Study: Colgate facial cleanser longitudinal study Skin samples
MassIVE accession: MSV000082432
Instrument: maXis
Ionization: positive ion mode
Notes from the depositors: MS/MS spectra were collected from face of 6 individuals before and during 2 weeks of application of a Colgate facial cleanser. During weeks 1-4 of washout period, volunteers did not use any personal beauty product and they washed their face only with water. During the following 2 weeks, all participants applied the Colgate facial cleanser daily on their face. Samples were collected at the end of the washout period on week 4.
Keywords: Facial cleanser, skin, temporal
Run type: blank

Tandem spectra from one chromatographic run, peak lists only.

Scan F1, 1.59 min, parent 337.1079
{"peaks": {"264.223": 1.00,"311.190": 0.90,"171.092": 0.88,"315.123": 0.84,"321.081": 0.82,"331.222": 0.78,"335.166": 0.75,"221.074": 0.72,"278.112": 0.72,"255.202": 0.70,"286.117": 0.69,"319.315": 0.66,"277.153": 0.51,"321.273": 0.49,"259.173": 0.34}}

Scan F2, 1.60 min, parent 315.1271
{"peaks": {"149.057": 1.00,"219.192": 0.21,"231.203": 0.19,"177.129": 0.19,"290.067": 0.17,"191.135": 0.17,"313.348": 0.17,"169.112": 0.15,"211.052": 0.15,"299.213": 0.13,"256.212": 0.12,"251.165": 0.12,"300.103": 0.12,"291.014": 0.11,"298.052": 0.07,"309.101": 0.06,"300.992": 0.05,"309.036": 0.04}}

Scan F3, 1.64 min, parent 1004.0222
{"peaks": {"943.952": 1.00,"944.074": 0.45,"944.037": 0.35,"943.864": 0.30,"944.962": 0.23,"944.178": 0.19,"944.838": 0.15,"84.080": 0.15,"83.022": 0.14,"454.919": 0.14,"945.082": 0.11,"314.203": 0.11,"85.085": 0.11,"638.253": 0.10,"640.977": 0.09,"703.197": 0.09,"85.078": 0.09,"643.778": 0.09,"944.900": 0.08,"945.134": 0.08,"636.984": 0.08,"196.855": 0.08,"322.987": 0.07,"535.370": 0.07,"945.020": 0.07,"257.066": 0.06,"496.426": 0.04,"490.253": 0.04,"833.509": 0.04}}

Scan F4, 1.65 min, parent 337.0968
{"peaks": {"337.093": 1.00,"287.010": 0.09,"123.120": 0.07,"335.171": 0.05,"205.211": 0.04,"227.105": 0.04,"332.998": 0.04,"273.222": 0.03}}

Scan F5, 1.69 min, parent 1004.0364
{"peaks": {"944.016": 1.00,"943.918": 0.28,"944.951": 0.18,"945.041": 0.15,"194.082": 0.12,"702.808": 0.11,"824.740": 0.09,"677.974": 0.09,"922.021": 0.09,"179.044": 0.08,"483.017": 0.08,"529.918": 0.08,"567.965": 0.08,"620.774": 0.08,"210.052": 0.07,"749.297": 0.07,"599.363": 0.07,"574.804": 0.07,"586.401": 0.07,"943.792": 0.07,"574.681": 0.06,"944.116": 0.06,"945.910": 0.06,"545.878": 0.05,"552.749": 0.05,"777.629": 0.05,"760.222": 0.04,"946.031": 0.04,"170.028": 0.03,"385.217": 0.03}}

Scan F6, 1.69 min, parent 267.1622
{"peaks": {"267.159": 1.00,"249.162": 0.28,"95.087": 0.27,"111.083": 0.26,"245.057": 0.25,"207.146": 0.25,"265.125": 0.24,"99.080": 0.20,"233.219": 0.18,"243.020": 0.18,"241.838": 0.09,"113.978": 0.04}}

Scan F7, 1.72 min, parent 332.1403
{"peaks": {"149.056": 1.00,"223.119": 0.19,"218.074": 0.17,"150.068": 0.16,"150.053": 0.13,"299.939": 0.06}}

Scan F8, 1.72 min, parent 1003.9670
{"peaks": {"943.870": 1.00,"944.103": 0.69,"944.032": 0.35,"84.078": 0.25,"85.084": 0.21,"82.060": 0.20,"944.909": 0.19,"831.653": 0.17,"944.857": 0.17,"623.101": 0.14,"733.900": 0.14,"944.972": 0.14,"944.194": 0.13,"945.088": 0.13,"665.913": 0.11,"945.141": 0.11,"945.872": 0.11,"922.183": 0.10,"708.599": 0.10,"943.766": 0.09,"578.912": 0.08,"946.091": 0.08}}

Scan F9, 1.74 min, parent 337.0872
{"peaks": {"317.205": 1.00,"335.258": 0.86,"277.231": 0.78,"335.146": 0.70,"335.173": 0.70,"335.209": 0.61,"331.230": 0.58,"285.029": 0.45,"158.975": 0.42,"206.855": 0.31}}

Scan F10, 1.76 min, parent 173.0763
{"peaks": {"127.119": 1.00,"130.090": 0.80,"150.012": 0.74,"130.939": 0.45,"144.005": 0.36}}

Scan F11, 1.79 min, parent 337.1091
{"peaks": {"337.105": 1.00,"306.962": 0.10,"152.091": 0.08,"315.122": 0.08,"257.099": 0.07,"311.214": 0.06,"335.166": 0.05,"209.197": 0.05,"163.133": 0.04,"317.179": 0.04,"335.227": 0.04}}

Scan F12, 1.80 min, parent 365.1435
{"peaks": {"299.876": 1.00,"333.248": 0.98,"342.151": 0.98,"306.251": 0.86,"222.113": 0.76,"158.985": 0.69,"227.117": 0.62,"343.200": 0.62,"342.231": 0.59,"336.189": 0.57,"344.160": 0.28}}

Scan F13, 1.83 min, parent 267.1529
{"peaks": {"125.099": 1.00,"251.200": 0.79,"243.051": 0.68,"119.090": 0.63,"209.120": 0.54,"219.213": 0.51}}

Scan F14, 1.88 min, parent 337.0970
{"peaks": {"216.003": 1.00,"303.099": 0.96,"248.947": 0.63,"192.974": 0.60,"314.198": 0.39,"335.111": 0.28}}

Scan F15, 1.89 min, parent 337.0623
{"peaks": {"275.176": 1.00,"335.172": 0.92,"307.158": 0.88,"317.149": 0.47}}

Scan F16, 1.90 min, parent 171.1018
{"peaks": {"171.102": 1.00,"171.067": 0.15,"170.060": 0.13,"170.122": 0.10}}

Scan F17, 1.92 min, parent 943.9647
{"peaks": {"217.057": 1.00,"847.763": 0.97,"636.177": 0.90,"740.752": 0.86,"247.113": 0.84,"761.880": 0.83,"293.032": 0.79,"329.966": 0.67,"777.814": 0.62,"265.125": 0.53,"684.988": 0.38,"860.119": 0.38,"678.248": 0.36,"940.695": 0.36,"887.398": 0.34,"941.484": 0.34,"931.309": 0.33,"857.733": 0.24}}

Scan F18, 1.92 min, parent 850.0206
{"peaks": {"807.988": 1.00,"850.027": 0.36,"809.004": 0.25,"319.928": 0.19,"675.967": 0.17,"563.953": 0.08,"677.952": 0.07,"451.933": 0.07,"227.929": 0.06,"247.930": 0.06,"848.160": 0.05,"250.920": 0.05,"248.913": 0.05,"583.963": 0.05,"290.943": 0.05,"350.904": 0.05,"236.958": 0.04,"661.909": 0.04,"535.960": 0.04,"807.825": 0.04,"248.899": 0.04,"543.239": 0.04,"370.970": 0.04,"191.947": 0.04,"429.950": 0.04,"532.216": 0.04,"655.939": 0.04,"339.920": 0.04,"500.986": 0.04,"381.948": 0.04,"523.940": 0.04,"778.064": 0.04,"645.689": 0.03,"238.964": 0.03,"257.945": 0.03,"430.953": 0.03}}

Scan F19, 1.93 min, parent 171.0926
{"peaks": {"154.035": 1.00}}

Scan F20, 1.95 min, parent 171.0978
{"peaks": {"147.934": 1.00,"134.935": 0.92,"157.022": 0.89}}

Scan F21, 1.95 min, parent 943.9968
{"peaks": {"904.021": 1.00,"252.122": 0.80,"287.885": 0.73,"297.829": 0.65,"353.115": 0.53,"939.942": 0.52,"588.938": 0.48,"644.963": 0.15}}

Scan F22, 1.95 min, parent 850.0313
{"peaks": {"807.978": 1.00,"808.990": 0.28,"675.953": 0.14,"431.937": 0.12,"693.949": 0.10,"563.954": 0.09,"451.924": 0.09,"676.021": 0.08,"676.045": 0.07,"359.930": 0.06,"227.920": 0.06,"808.938": 0.06,"317.923": 0.06,"544.985": 0.05,"802.567": 0.05,"409.945": 0.05,"319.916": 0.05,"328.955": 0.05,"348.028": 0.05,"566.967": 0.05,"564.947": 0.05,"521.022": 0.04,"471.966": 0.04,"240.843": 0.04,"335.961": 0.04,"810.973": 0.04,"155.978": 0.04,"598.973": 0.04,"212.917": 0.04,"549.001": 0.04,"655.928": 0.04,"257.940": 0.04,"302.902": 0.04,"221.942": 0.04,"417.820": 0.04,"793.157": 0.04}}

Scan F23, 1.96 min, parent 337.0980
{"peaks": {"246.124": 1.00,"303.155": 0.98,"335.225": 0.98,"225.083": 0.92,"292.062": 0.90,"253.158": 0.85,"335.162": 0.81,"335.193": 0.47,"151.097": 0.18}}

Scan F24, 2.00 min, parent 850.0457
{"peaks": {"807.956": 1.00,"808.007": 0.78,"808.100": 0.40,"675.979": 0.30,"808.981": 0.27,"809.022": 0.20,"563.956": 0.18,"236.994": 0.17,"429.898": 0.16,"319.924": 0.15,"694.001": 0.14,"460.983": 0.14,"358.991": 0.14,"807.886": 0.13,"655.951": 0.13,"452.952": 0.11,"234.962": 0.11,"248.904": 0.11,"337.921": 0.11,"793.593": 0.11,"454.948": 0.10,"666.216": 0.10,"787.405": 0.10,"676.990": 0.10,"809.074": 0.09,"173.066": 0.09,"411.952": 0.09,"584.006": 0.09,"247.954": 0.09,"320.922": 0.09,"431.921": 0.09,"564.986": 0.09,"221.952": 0.08,"290.885": 0.08,"299.923": 0.08,"574.048": 0.08}}

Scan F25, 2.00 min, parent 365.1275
{"peaks": {"365.130": 1.00,"319.133": 0.17,"315.212": 0.16,"360.247": 0.14,"285.170": 0.14,"265.099": 0.13,"229.087": 0.11,"317.151": 0.09,"347.290": 0.09,"341.954": 0.09,"319.683": 0.08,"337.207": 0.04}}

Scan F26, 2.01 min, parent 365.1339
{"peaks": {"363.209": 1.00,"207.059": 0.72,"128.990": 0.66,"301.136": 0.66,"353.670": 0.66,"301.081": 0.57,"327.102": 0.56,"347.331": 0.56,"319.147": 0.54,"347.231": 0.54,"165.149": 0.53,"243.055": 0.53,"320.128": 0.52,"328.155": 0.48,"299.113": 0.46,"303.141": 0.46,"363.122": 0.44,"189.010": 0.42,"326.982": 0.39,"337.180": 0.30,"319.067": 0.28,"339.216": 0.28,"318.241": 0.17}}

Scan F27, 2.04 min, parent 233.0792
{"peaks": {"95.105": 1.00,"97.093": 0.83,"217.170": 0.75,"179.124": 0.54}}

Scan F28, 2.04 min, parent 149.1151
{"peaks": {"117.088": 1.00,"80.950": 0.70,"115.041": 0.52,"88.013": 0.46,"149.119": 0.28,"125.924": 0.17}}

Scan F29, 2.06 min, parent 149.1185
{"peaks": {"117.086": 1.00,"130.005": 0.92,"107.046": 0.23}}

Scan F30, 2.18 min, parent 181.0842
{"peaks": {"159.969": 1.00,"136.954": 0.67,"175.985": 0.48,"177.984": 0.29}}

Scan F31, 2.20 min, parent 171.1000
{"peaks": {"171.101": 1.00,"161.999": 0.13,"107.085": 0.10}}

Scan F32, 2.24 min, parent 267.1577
{"peaks": {"207.026": 1.00,"245.061": 0.92,"249.160": 0.77,"233.235": 0.73,"207.223": 0.69,"223.149": 0.65,"249.141": 0.64,"161.102": 0.57,"219.216": 0.53,"121.107": 0.48,"221.018": 0.45}}

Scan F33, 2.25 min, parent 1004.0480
{"peaks": {"943.971": 1.00,"943.905": 0.67,"84.083": 0.66,"944.925": 0.36,"943.729": 0.18,"944.974": 0.15,"687.087": 0.13,"751.245": 0.13,"945.032": 0.13,"981.773": 0.13,"960.633": 0.12,"716.701": 0.12,"970.054": 0.10,"944.865": 0.09,"729.856": 0.09,"967.580": 0.08,"497.722": 0.07,"944.729": 0.07,"431.948": 0.07,"944.642": 0.05,"948.003": 0.03}}

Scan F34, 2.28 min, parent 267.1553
{"peaks": {"267.158": 1.00,"209.100": 0.29,"223.133": 0.25,"260.971": 0.25,"125.067": 0.24,"185.147": 0.24,"207.120": 0.24,"145.094": 0.23,"139.127": 0.22,"249.109": 0.20,"237.938": 0.19,"149.147": 0.15,"265.139": 0.12,"223.192": 0.08}}

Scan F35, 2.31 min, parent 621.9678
{"peaks": {"289.961": 1.00,"331.978": 0.76,"478.013": 0.39,"540.051": 0.39,"247.918": 0.31,"415.976": 0.31,"243.957": 0.30,"250.930": 0.27,"290.942": 0.27,"291.943": 0.25,"290.958": 0.25,"456.016": 0.25,"542.036": 0.25,"211.133": 0.24,"212.930": 0.24,"270.952": 0.24,"413.955": 0.23,"391.996": 0.21,"234.919": 0.20,"267.973": 0.20,"273.945": 0.20,"208.997": 0.20,"273.920": 0.20,"311.927": 0.20,"412.012": 0.20,"316.938": 0.19,"334.927": 0.19,"494.039": 0.19,"225.886": 0.19,"352.004": 0.19,"352.966": 0.18,"229.917": 0.18,"243.923": 0.18,"248.979": 0.18,"301.067": 0.18,"544.148": 0.18}}

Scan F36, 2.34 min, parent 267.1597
{"peaks": {"149.132": 1.00,"169.010": 0.77,"207.067": 0.73,"233.138": 0.50,"181.979": 0.48,"209.092": 0.22}}

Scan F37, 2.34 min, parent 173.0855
{"peaks": {"173.083": 1.00,"150.008": 0.15,"128.028": 0.15,"127.115": 0.14}}

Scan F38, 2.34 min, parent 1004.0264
{"peaks": {"944.007": 1.00,"944.066": 0.93,"943.902": 0.49,"944.162": 0.43,"945.053": 0.37,"943.857": 0.33,"812.051": 0.20,"822.882": 0.18,"922.190": 0.18,"964.802": 0.18,"503.185": 0.16,"319.895": 0.15,"695.769": 0.14,"731.083": 0.14,"618.184": 0.14,"944.927": 0.14,"945.129": 0.13,"948.526": 0.12,"946.044": 0.11,"773.566": 0.09,"851.227": 0.07,"945.208": 0.07,"947.751": 0.05}}

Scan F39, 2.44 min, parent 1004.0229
{"peaks": {"943.999": 1.00,"944.047": 0.83,"944.977": 0.25,"945.037": 0.20,"944.882": 0.19,"312.188": 0.15,"945.081": 0.13,"235.131": 0.12,"789.998": 0.12,"945.785": 0.10,"947.079": 0.10,"389.944": 0.09,"761.906": 0.09,"944.755": 0.09,"881.973": 0.09,"350.885": 0.08,"533.232": 0.07,"736.113": 0.07,"879.940": 0.07,"727.790": 0.06,"946.048": 0.06,"943.870": 0.06,"903.612": 0.06,"293.152": 0.05,"369.935": 0.05,"324.890": 0.05,"944.503": 0.05,"922.192": 0.05,"929.985": 0.04}}

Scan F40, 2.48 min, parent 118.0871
{"peaks": {"118.085": 1.00,"118.119": 0.19}}
